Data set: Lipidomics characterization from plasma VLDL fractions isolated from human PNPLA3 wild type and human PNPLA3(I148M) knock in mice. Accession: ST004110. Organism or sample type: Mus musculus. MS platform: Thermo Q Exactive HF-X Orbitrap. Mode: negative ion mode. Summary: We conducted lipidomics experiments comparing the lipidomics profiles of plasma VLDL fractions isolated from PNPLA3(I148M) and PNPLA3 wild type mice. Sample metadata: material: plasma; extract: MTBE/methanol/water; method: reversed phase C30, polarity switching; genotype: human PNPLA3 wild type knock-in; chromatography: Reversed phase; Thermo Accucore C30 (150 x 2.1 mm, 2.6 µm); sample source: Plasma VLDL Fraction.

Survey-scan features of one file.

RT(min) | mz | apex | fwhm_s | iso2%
14.06 | 658.8202 | 6.1e4 | 11 | -
14.06 | 231.1101 | 5.8e4 | 4 | -
14.09 | 224.9922 | 1.4e5 | 34 | -
14.09 | 325.1845 | 1.0e5 | 79 | -
14.09 | 250.1605 | 9.2e4 | 22 | -
14.09 | 346.9975 | 8.1e4 | 40 | -
14.09 | 540.9235 | 7.6e4 | 9 | -
14.10 | 249.9637 | 1.2e5 | 12 | -
14.10 | 719.5876 | 7.5e4 | 16 | -
14.12 | 209.1542 | 7.1e4 | 45 | -
14.12 | 500.9068 | 6.4e4 | 12 | -
14.13 | 482.9575 | 8.0e4 | 15 | -
14.15 | 249.9638 | 1.2e5 | 12 | -
14.15 | 249.2139 | 1.1e5 | 19 | -
14.15 | 414.1247 | 9.0e4 | 8 | -
14.15 | 301.1154 | 6.3e4 | 11 | -
14.16 | 248.7304 | 1.6e5 | 11 | -
14.16 | 806.5836 | 1.2e5 | 12 | -
14.16 | 636.8777 | 6.6e4 | 6 | -
14.16 | 590.8982 | 5.9e4 | 11 | -
14.18 | 616.8705 | 6.4e4 | 15 | -
14.19 | 576.8829 | 5.7e4 | 5 | -
14.21 | 790.5402 | 9.4e4 | 5 | -
14.21 | 709.6475 | 8.4e4 | 48 | -
14.21 | 602.8538 | 6.8e4 | 15 | -
14.22 | 642.8073 | 7.7e4 | 8 | -
14.22 | 830.5923 | 6.7e4 | 8 | -
14.22 | 288.9365 | 6.5e4 | 13 | -
14.24 | 259.9360 | 6.7e4 | 21 | -
14.24 | 230.0415 | 6.6e4 | 27 | -
14.27 | 301.5272 | 6.8e4 | 8 | -
14.28 | 247.9838 | 8.0e4 | 5 | -
14.28 | 300.0816 | 6.7e4 | 7 | -
14.28 | 349.8749 | 5.3e4 | 7 | -
14.30 | 290.1196 | 8.4e4 | 78 | -
14.30 | 386.1300 | 7.2e4 | 12 | -
14.30 | 495.4787 | 6.1e4 | 7 | -
14.31 | 425.4006 | 1.1e5 | 60 | -
14.31 | 249.2157 | 9.0e4 | 8 | -
14.31 | 235.9331 | 7.4e4 | 6 | -
14.31 | 209.9267 | 5.8e4 | 9 | -
14.31 | 260.9158 | 5.2e4 | 6 | -
14.33 | 231.0484 | 1.1e5 | 14 | -
14.33 | 652.8290 | 9.9e4 | 40 | -
14.34 | 514.8938 | 1.4e5 | 33 | -
14.34 | 582.8823 | 9.0e4 | 24 | -
14.34 | 362.9415 | 8.8e4 | 18 | -
14.34 | 659.4675 | 5.9e4 | 8 | -
14.36 | 527.4674 | 6.7e4 | 10 | -
14.36 | 500.9068 | 6.3e4 | 12 | -
14.36 | 658.8197 | 5.7e4 | 7 | -
14.37 | 212.9649 | 6.8e4 | 5 | -
14.39 | 247.7945 | 7.9e4 | 65 | -
14.39 | 358.0863 | 7.8e4 | 16 | -
14.39 | 285.9095 | 7.7e4 | 10 | -
14.39 | 642.8080 | 7.5e4 | 11 | -
14.39 | 414.1248 | 6.2e4 | 24 | -
14.40 | 224.9881 | 1.2e5 | 24 | -
14.40 | 353.9549 | 1.1e5 | 16 | -
14.40 | 396.8916 | 9.9e4 | 68 | -
14.40 | 202.9179 | 8.3e4 | 73 | -
14.40 | 550.9452 | 7.9e4 | 18 | -
14.40 | 458.8948 | 7.4e4 | 18 | -
14.40 | 735.5817 | 6.5e4 | 20 | -
14.42 | 248.7305 | 1.5e5 | 8 | -
14.42 | 355.0873 | 1.0e5 | 14 | -
14.42 | 581.5277 | 8.6e4 | 6 | -
14.42 | 245.9890 | 8.5e4 | 22 | -
14.42 | 315.0821 | 7.7e4 | 10 | -
14.42 | 342.0534 | 7.5e4 | 11 | -
14.42 | 466.9455 | 7.3e4 | 4 | -
14.43 | 522.9108 | 6.0e4 | 12 | -
14.43 | 621.8693 | 5.8e4 | 4 | -
14.43 | 590.8986 | 5.3e4 | 7 | -
14.43 | 495.4789 | 5.0e4 | 6 | -
14.45 | 482.9580 | 1.0e5 | 11 | -
14.45 | 455.4114 | 9.4e4 | 16 | -
14.45 | 552.9427 | 8.7e4 | 27 | -
14.45 | 640.6263 | 8.5e4 | 9 | -
14.45 | 536.8641 | 8.1e4 | 39 | -
14.45 | 534.9319 | 6.9e4 | 21 | -
14.45 | 250.1604 | 6.8e4 | 16 | -
14.45 | 492.8563 | 6.3e4 | 5 | -
14.46 | 1044.8579 | 1.5e5 | 7 | -
14.46 | 253.1448 | 1.1e5 | 39 | -
14.46 | 248.8280 | 1.0e5 | 39 | -
14.46 | 413.0913 | 9.5e4 | 11 | -
14.48 | 484.9550 | 8.8e4 | 89 | -
14.48 | 1075.8865 | 5.9e4 | 4 | -
14.49 | 247.9834 | 5.6e4 | 10 | -
14.50 | 208.0726 | 8.6e4 | 82 | -
14.50 | 688.9582 | 7.8e4 | 53 | -
14.50 | 300.0816 | 6.6e4 | 16 | -
14.50 | 638.8128 | 6.5e4 | 6 | -
14.50 | 331.1128 | 6.4e4 | 11 | -
14.50 | 719.5874 | 6.0e4 | 7 | -
14.52 | 227.0280 | 5.8e4 | 12 | -
14.52 | 573.8914 | 5.4e4 | 8 | -
14.53 | 280.0900 | 8.8e4 | 10 | -
14.53 | 362.9415 | 8.2e4 | 18 | -
